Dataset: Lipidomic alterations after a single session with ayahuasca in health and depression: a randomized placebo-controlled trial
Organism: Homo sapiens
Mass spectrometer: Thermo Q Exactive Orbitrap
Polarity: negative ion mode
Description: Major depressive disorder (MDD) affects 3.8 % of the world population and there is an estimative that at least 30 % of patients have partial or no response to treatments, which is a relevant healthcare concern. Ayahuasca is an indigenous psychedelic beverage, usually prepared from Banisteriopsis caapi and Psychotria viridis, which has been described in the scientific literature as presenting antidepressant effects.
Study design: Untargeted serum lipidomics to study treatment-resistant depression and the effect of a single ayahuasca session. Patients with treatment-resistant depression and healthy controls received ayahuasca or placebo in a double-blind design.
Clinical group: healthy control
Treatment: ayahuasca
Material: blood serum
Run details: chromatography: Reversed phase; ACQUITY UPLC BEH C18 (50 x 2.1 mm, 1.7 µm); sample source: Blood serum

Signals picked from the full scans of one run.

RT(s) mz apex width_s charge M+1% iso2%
616 323.2202 2.0e5 6 - - -
616 689.5574 3.5e5 11 - - -
616 168.0197 2.0e5 42 - - -
616 173.0455 1.7e5 4 - - -
617 483.0016 2.4e5 10 - - -
617 431.2284 2.3e5 29 - - -
617 665.6098 2.0e5 8 - - -
617 743.3332 1.9e5 4 - - -
617 457.9989 1.8e5 11 - - -
617 243.1604 1.7e5 4 - - -
618 271.1189 2.4e5 21 - - -
618 644.3567 2.3e5 16 - - -
618 215.0101 1.7e5 6 - - -
618 403.2338 1.7e5 4 - - -
619 141.0104 3.4e5 6 - - -
619 544.2317 2.1e5 10 - - -
619 354.0138 1.6e5 16 - - -
619 300.0806 3.1e5 10 - - -
619 199.0977 2.5e5 27 - - -
619 216.9169 2.2e5 18 - - -
619 287.9115 2.0e5 26 - - -
619 496.8903 2.0e5 6 - - -
619 401.9998 1.9e5 6 - - -
620 407.2823 2.9e5 8 - - -
620 287.0446 2.7e5 24 - - -
620 257.1033 2.3e5 4 - - -
620 440.9500 2.3e5 3 - - -
620 332.8839 2.2e5 16 - - -
620 224.9930 2.2e5 16 - - -
620 397.9312 2.1e5 3 - - -
620 276.9315 1.9e5 14 - - -
620 407.2652 1.9e5 6 - - -
621 371.2076 2.5e5 11 - - -
621 315.1451 2.4e5 42 - - -
621 617.2664 1.9e5 4 - - -
621 437.2764 2.8e5 17 - - -
621 360.0170 2.3e5 14 - - -
621 465.2635 1.9e5 8 - - -
622 213.0257 3.8e5 31 - - -
622 327.1806 3.0e5 14 - - -
622 328.8848 2.4e5 15 - - -
622 377.0038 2.1e5 9 - - -
622 383.9842 2.0e5 8 - - -
622 257.0520 1.8e5 6 - - -
622 537.6794 1.7e5 17 - - -
623 973.7835 3.8e5 4 - - -
623 616.2711 3.6e5 34 - - -
623 768.3158 3.3e5 19 - - -
623 200.9452 2.3e5 9 - - -
623 187.0976 2.3e5 21 - - -
623 259.1552 2.1e5 21 - - -
624 766.2883 3.8e5 23 1 54 -
624 243.1239 2.7e5 14 - - -
624 216.9188 2.4e5 5 - - -
624 762.5990 2.2e5 11 - - -
624 194.9887 2.2e5 5 - - -
624 604.2532 2.0e5 6 - - -
624 318.0369 3.2e5 22 - - -
624 403.1972 2.4e5 19 - - -
624 252.9788 2.4e5 6 - - -
624 368.3617 2.1e5 17 - - -
624 366.2703 1.7e5 8 - - -
625 593.3184 3.5e5 21 - - -
625 389.0765 3.4e5 36 - - -
625 537.3812 3.4e5 21 - - -
625 688.3107 3.4e5 37 - - -
625 156.0013 3.3e5 28 - - -
625 547.2613 3.0e5 11 - - -
625 765.3410 2.8e5 17 - - -
625 435.8610 2.6e5 13 - - -
625 512.8558 2.6e5 15 - - -
625 661.6141 2.6e5 4 - - -
625 609.3861 2.3e5 11 - - -
625 361.2233 2.3e5 5 - - -
625 173.0455 2.1e5 6 - - -
625 391.3055 1.7e5 13 - - -
626 468.8370 2.9e5 6 - - -
626 378.9850 2.8e5 14 - - -
626 719.6556 2.5e5 6 - - -
626 490.2499 2.4e5 6 - - -
626 621.2078 3.9e5 26 - - -
626 350.8502 3.8e5 40 - - -
626 338.9135 3.6e5 33 - - -
626 472.9170 3.4e5 42 - - -
626 287.9116 2.9e5 6 - - -
626 769.3157 2.7e5 7 - - -
626 245.1030 2.3e5 7 - - -
626 156.9984 2.0e5 18 - - -
626 464.0160 1.9e5 11 - - -
627 695.6301 3.9e5 6 - - -
627 442.9800 3.7e5 44 - - -
627 676.2926 3.0e5 28 - - -
627 819.3133 2.8e5 6 - - -
627 697.3274 2.8e5 6 - - -
627 387.2024 2.6e5 5 - - -
627 597.2171 2.2e5 6 - - -
627 140.9719 2.1e5 13 - - -
628 510.9184 4.0e5 15 - - -
628 769.3665 2.7e5 3 - - -
628 183.0330 2.7e5 23 - - -
628 254.9067 2.7e5 20 - - -
628 476.9085 2.5e5 4 - - -
628 550.8401 3.9e5 38 - - -
628 334.9384 3.1e5 14 - - -
628 228.0454 2.8e5 6 - - -
628 391.3157 2.3e5 6 - - -
629 336.9519 4.0e5 19 - - -
629 312.8991 3.9e5 35 - - -
629 495.3371 2.8e5 6 - - -
629 311.2957 2.6e5 28 - - -
629 364.8891 2.5e5 21 - - -
629 275.0263 2.4e5 11 - - -
629 415.8875 2.2e5 9 - - -
629 619.3503 1.9e5 5 - - -
630 314.9805 3.4e5 21 - - -
630 563.2791 3.2e5 13 - - -
630 664.6327 3.1e5 3 - - -
630 650.7985 3.1e5 5 - - -
630 316.9244 2.8e5 28 - - -
630 203.9908 2.7e5 42 - - -
630 234.9758 2.6e5 10 - - -
630 252.9788 2.2e5 5 - - -
630 465.5750 1.9e5 35 - - -
630 178.9430 1.9e5 16 - - -
630 693.2468 1.8e5 6 - - -
631 711.3426 3.7e5 16 - - -
631 572.8227 3.3e5 13 - - -
631 733.5658 3.0e5 23 - - -
631 401.2183 2.7e5 33 - - -
631 430.8358 2.5e5 8 - - -
631 257.1033 2.5e5 5 - - -
631 313.9311 2.3e5 8 - - -
631 437.2763 2.2e5 5 - - -
631 301.0107 3.4e5 14 - - -
631 203.0297 3.0e5 21 - - -
631 602.3097 2.8e5 5 - - -
631 268.9015 2.6e5 17 - - -
631 465.2636 2.4e5 6 - - -
631 141.0533 2.2e5 5 - - -
631 124.8492 2.0e5 14 - - -
631 599.3484 2.0e5 4 - - -
632 255.9490 4.0e5 55 - - -
632 572.8767 3.3e5 45 - - -
632 300.9122 2.7e5 18 - - -
632 158.1266 2.6e5 13 - - -
632 276.9588 2.5e5 9 - - -
633 663.6292 4.1e5 11 - - -
633 635.3244 4.0e5 8 - - -
633 526.3316 3.8e5 16 - - -
633 440.9496 3.3e5 26 - - -
633 185.1182 3.0e5 7 - - -
633 469.3118 2.9e5 23 - - -
633 452.4555 2.6e5 9 - - -
633 187.0977 2.2e5 6 - - -
633 375.2937 4.0e5 19 - - -
633 334.9930 3.9e5 32 - - -
633 630.3422 3.9e5 18 - - -
633 354.9257 3.4e5 23 - - -
633 382.9154 3.3e5 22 - - -
633 726.2852 3.0e5 11 - - -
633 407.2827 2.8e5 5 - - -
633 125.0432 2.2e5 6 - - -
633 229.1080 2.1e5 7 - - -
633 124.8473 1.9e5 19 - - -
634 294.8885 3.9e5 32 - - -
634 216.0044 3.2e5 45 - - -
634 561.4521 3.2e5 8 - - -
634 366.2704 3.1e5 4 - - -
634 328.9590 2.9e5 44 - - -
635 496.8904 3.2e5 32 - - -
635 350.9478 2.5e5 16 - - -
635 390.8430 2.5e5 6 - - -
635 475.8538 2.3e5 10 - - -
635 135.0451 2.1e5 4 - - -
636 478.9858 3.9e5 43 - - -
636 156.9441 3.7e5 43 - - -
636 314.8734 3.4e5 20 - - -
636 318.0369 3.2e5 21 - - -
636 360.0168 3.2e5 6 - - -
636 490.8189 2.6e5 23 - - -
636 389.0766 2.6e5 10 - - -
636 727.2812 2.5e5 10 - - -
636 333.1558 2.4e5 7 - - -
636 534.8206 2.4e5 14 - - -
636 259.1187 1.9e5 9 - - -
636 598.9384 1.7e5 5 - - -
636 556.8569 3.4e5 35 - - -
636 275.0263 3.0e5 8 - - -
636 300.0810 2.8e5 42 - - -
636 174.9924 2.6e5 13 - - -
636 468.8363 2.4e5 5 - - -
636 375.1664 2.2e5 4 - - -
637 510.9187 3.8e5 20 - - -
637 639.2642 3.4e5 12 - - -
637 457.9991 3.0e5 40 - - -
637 194.9886 2.5e5 6 - - -
637 301.0778 2.4e5 7 - - -
638 209.0044 3.3e5 44 - - -
638 198.9756 2.7e5 13 - - -
638 675.3480 2.5e5 9 - - -
638 778.6172 2.4e5 4 - - -
638 290.8836 3.0e5 43 - - -
638 116.9209 2.6e5 16 - - -
639 271.2282 2.5e5 15 - - -
639 317.1969 2.4e5 11 - - -
639 377.9670 1.8e5 8 - - -
640 608.4541 3.5e5 5 - - -
640 156.0013 3.2e5 29 - - -
640 300.9122 3.1e5 8 - - -
640 199.0977 3.0e5 9 - - -
640 213.0154 2.0e5 5 - - -
640 717.3383 1.7e5 8 - - -
640 353.9293 3.4e5 26 - - -
640 761.7028 3.2e5 11 - - -
640 150.0019 2.5e5 12 - - -
641 711.3040 3.8e5 25 - - -
641 592.9215 3.5e5 41 - - -
641 750.3045 3.2e5 27 - - -
641 693.3388 3.1e5 21 - - -
641 769.3671 3.0e5 11 - - -
641 447.3333 2.4e5 11 - - -
641 521.2791 2.3e5 9 - - -
641 254.9068 2.2e5 9 - - -
642 396.8765 3.9e5 40 - - -
642 445.2576 3.7e5 29 - - -
642 671.5775 2.9e5 11 - - -
642 697.3275 2.3e5 6 - - -
642 469.3109 1.9e5 11 - - -
642 375.2387 1.9e5 6 - - -
643 369.3012 3.2e5 23 - - -
643 572.8234 2.2e5 9 - - -
643 705.6763 4.0e5 15 - - -
643 297.0081 3.9e5 69 - - -
643 838.3272 3.7e5 25 - - -
643 703.6610 3.1e5 6 - - -
643 328.8848 3.1e5 42 - - -
643 483.0015 3.0e5 30 - - -
643 314.9807 2.9e5 11 - - -
643 512.8555 2.8e5 21 - - -
643 332.8840 2.7e5 14 - - -
644 285.0263 3.8e5 36 - - -
644 464.0158 3.6e5 14 - - -
644 839.3257 3.5e5 18 - - -
644 487.2907 2.9e5 16 - - -
644 217.0879 2.7e5 43 - - -
644 360.0170 2.4e5 5 - - -
644 598.9384 2.1e5 4 - - -
645 284.0304 3.8e5 49 - - -
645 306.0267 3.0e5 37 - - -
645 689.3099 2.0e5 8 - - -
645 492.9622 3.6e5 40 - - -
645 500.9164 2.8e5 20 - - -
645 396.3928 2.7e5 6 - - -
645 661.5256 2.6e5 5 - - -
645 417.3223 2.5e5 15 - - -
645 299.1865 2.1e5 7 - - -
645 715.3958 1.9e5 7 - - -
646 749.7023 3.2e5 9 - - -
646 563.2751 3.2e5 9 - - -
646 535.3856 2.8e5 8 - - -
646 141.0616 2.6e5 57 - - -
646 209.9341 2.3e5 4 - - -
646 345.2285 2.2e5 8 - - -
646 168.0197 2.0e5 6 - - -
647 552.3657 2.9e5 6 - - -
647 253.2174 2.7e5 4 - - -
647 438.9670 2.5e5 8 - - -
647 391.3160 2.2e5 4 - - -
648 873.3028 3.7e5 18 - - -
648 531.2842 3.6e5 50 - - -
648 358.9617 2.3e5 5 - - -
649 323.2207 3.7e5 132 - - -
649 372.8864 3.6e5 35 - - -
649 621.0018 2.6e5 21 - - -
649 402.0000 2.2e5 8 - - -
650 396.9828 3.7e5 38 - - -
650 456.9348 3.4e5 13 - - -
650 375.2937 2.0e5 7 - - -
650 372.9394 2.0e5 6 - - -
650 193.9621 1.8e5 3 - - -
650 689.5578 3.2e5 28 - - -
650 140.9723 2.5e5 35 - - -
651 280.9791 2.9e5 8 - - -
651 172.1425 2.7e5 29 - - -
651 225.1133 2.1e5 7 - - -
652 627.5199 3.9e5 5 - - -
652 745.7079 3.6e5 8 - - -
652 202.9970 2.6e5 19 - - -
652 228.0454 2.6e5 19 - - -
652 491.2465 2.5e5 10 - - -
652 598.9385 2.5e5 9 - - -
652 418.9547 2.1e5 6 - - -
652 209.9690 2.0e5 10 - - -
652 803.7503 3.3e5 5 - - -
652 252.9787 3.1e5 21 - - -
652 275.9715 2.5e5 18 - - -
652 576.9020 2.4e5 5 - - -
652 429.2128 2.3e5 6 - - -
652 167.9317 2.3e5 9 - - -
652 389.2186 2.1e5 5 - - -
653 438.9790 3.2e5 20 - - -
653 216.9178 2.7e5 29 - - -
653 475.2548 2.4e5 7 - - -
653 173.0042 2.2e5 7 - - -
653 141.0536 2.1e5 6 - - -
653 104.3034 1.8e5 8 - - -
654 380.0329 2.9e5 22 - - -
654 377.9669 2.6e5 9 - - -
655 747.7231 4.0e5 10 - - -
655 351.2517 2.5e5 4 - - -
655 417.2496 2.1e5 12 - - -
655 459.3275 3.6e5 58 - - -
655 224.0234 3.0e5 56 - - -
655 358.9622 2.7e5 7 - - -
655 217.0882 2.5e5 38 - - -
655 445.2578 2.5e5 5 - - -
655 419.2287 2.3e5 7 - - -
655 275.0264 2.3e5 16 - - -
655 434.9521 2.0e5 7 - - -
656 529.4624 3.6e5 5 - - -
656 759.4040 3.1e5 17 - - -
656 204.0000 2.2e5 18 - - -
657 211.1340 2.3e5 9 - - -
657 791.7497 3.4e5 8 - - -
657 301.0107 2.9e5 43 - - -
657 301.1294 2.4e5 11 - - -
657 314.9805 2.4e5 9 - - -
658 661.5256 2.5e5 12 - - -
659 447.2715 2.3e5 7 - - -
659 305.1607 1.9e5 5 - - -
659 401.1818 1.9e5 13 - - -
660 469.0294 3.7e5 82 - - -
660 660.5539 2.2e5 6 - - -
660 351.2519 1.9e5 6 - - -
660 755.5714 3.3e5 6 - - -
660 871.6604 2.8e5 4 - - -
660 689.6817 2.6e5 9 - - -
660 510.9184 2.6e5 5 - - -
660 952.8282 2.5e5 4 - - -
660 375.2389 2.5e5 11 - - -
660 503.2859 2.3e5 8 - - -
660 174.9924 2.0e5 6 - - -
661 173.1182 2.6e5 12 - - -
661 194.9887 2.4e5 13 - - -
661 611.3863 2.3e5 14 - - -
661 399.2030 2.1e5 8 - - -
662 487.2906 2.8e5 7 - - -
662 325.2385 2.4e5 17 - - -
662 309.1739 2.4e5 8 - - -
662 215.1290 2.4e5 14 - - -
662 257.2126 2.1e5 5 - - -
662 173.0817 2.1e5 5 - - -
662 407.2828 2.0e5 5 - - -
662 453.2887 3.0e5 5 - - -
662 787.7547 2.6e5 4 - - -
662 461.2396 2.5e5 4 - - -
662 285.2706 2.2e5 9 - - -
663 536.5496 3.7e5 9 - - -
663 489.2710 3.0e5 9 - - -
663 312.9732 2.9e5 5 - - -
664 345.2283 2.8e5 14 - - -
664 417.3226 2.5e5 12 - - -
664 353.1373 2.4e5 10 - - -
664 789.7699 3.3e5 9 1 68 -
664 857.6125 3.3e5 5 - - -
665 377.9668 2.9e5 6 - - -
665 144.1110 2.1e5 5 - - -
666 853.5386 3.7e5 9 - - -
666 287.1139 3.2e5 32 - - -
666 255.1239 2.8e5 9 - - -
667 141.0111 3.8e5 5 - - -
667 603.2516 3.4e5 10 - - -
667 889.5119 3.3e5 9 - - -
667 523.2559 3.1e5 6 - - -
667 257.0521 2.8e5 24 - - -
667 301.2021 2.6e5 15 - - -
667 549.5258 2.6e5 14 - - -
667 358.9620 2.2e5 7 - - -
667 365.1373 2.2e5 7 - - -
667 1005.5537 3.1e5 8 - - -
667 447.2712 2.9e5 48 - - -
667 919.5676 2.6e5 17 - - -
667 284.0303 2.5e5 11 - - -
667 615.2685 2.3e5 9 - - -
667 266.1516 2.0e5 6 - - -
668 775.6859 3.2e5 3 - - -
668 882.6240 2.9e5 6 - - -
668 796.5702 2.7e5 6 - - -
668 951.5631 2.7e5 10 - - -
668 227.1654 2.7e5 9 - - -
668 834.5466 2.6e5 9 - - -
668 445.2084 2.2e5 7 - - -
669 877.5307 3.5e5 17 - - -
669 702.5966 3.4e5 15 - - -
669 280.9790 3.0e5 8 - - -
669 731.7284 2.7e5 8 - - -
669 403.2704 2.5e5 6 - - -
669 341.2698 2.0e5 4 - - -
669 377.2187 1.8e5 6 - - -
669 953.5545 3.3e5 6 - - -
